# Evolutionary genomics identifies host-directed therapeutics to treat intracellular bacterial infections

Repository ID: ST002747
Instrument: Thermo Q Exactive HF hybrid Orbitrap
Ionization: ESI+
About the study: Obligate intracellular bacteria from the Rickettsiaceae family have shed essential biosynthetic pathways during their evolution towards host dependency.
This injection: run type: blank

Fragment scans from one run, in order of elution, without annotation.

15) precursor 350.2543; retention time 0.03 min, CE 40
90.062 13
105.074 88
109.033 13
133.105 69
135.084 17
143.090 26
171.120 100
218.158 21
301.791 35
303.369 13
320.985 14
350.255 40

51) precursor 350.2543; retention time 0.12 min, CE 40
105.073 69
107.053 25
133.105 55
143.089 22
171.120 100
196.090 14
218.157 29
301.781 17
350.254 41

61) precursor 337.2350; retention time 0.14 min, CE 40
61.902 8
77.873 10
199.885 9
214.157 9
337.235 100

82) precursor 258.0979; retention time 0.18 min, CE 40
93.058 10
106.066 49
186.060 8
240.088 5
258.097 100

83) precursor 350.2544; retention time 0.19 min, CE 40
72.093 11
88.006 11
105.074 88
109.032 13
114.064 13
133.105 68
143.090 16
171.120 100
218.157 23
301.789 18
350.254 42

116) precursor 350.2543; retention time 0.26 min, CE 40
57.956 14
87.063 17
89.060 16
105.074 100
107.053 31
109.033 17
115.095 24
133.105 71
143.089 20
171.120 94
218.159 16
277.223 15
301.781 23
350.254 49

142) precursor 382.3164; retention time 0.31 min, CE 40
149.535 38
288.660 46
301.798 100
316.694 43
351.637 43

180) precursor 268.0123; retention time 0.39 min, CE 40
62.930 8
85.995 3
116.053 4
135.982 10
151.947 3
151.959 6
169.970 55
175.972 3
192.986 4
198.001 100
207.997 4
221.018 13
238.974 11
252.990 23

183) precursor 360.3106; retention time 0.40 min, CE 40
58.915 65
71.102 66
88.113 90
121.054 64
210.777 68
301.799 100
312.840 65

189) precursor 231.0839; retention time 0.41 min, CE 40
68.933 1
122.064 1
130.930 1
231.084 100

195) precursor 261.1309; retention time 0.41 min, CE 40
103.079 22
106.865 22
107.967 100
135.004 49
217.105 52
243.102 76

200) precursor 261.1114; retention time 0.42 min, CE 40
135.004 51
217.106 52
243.103 100
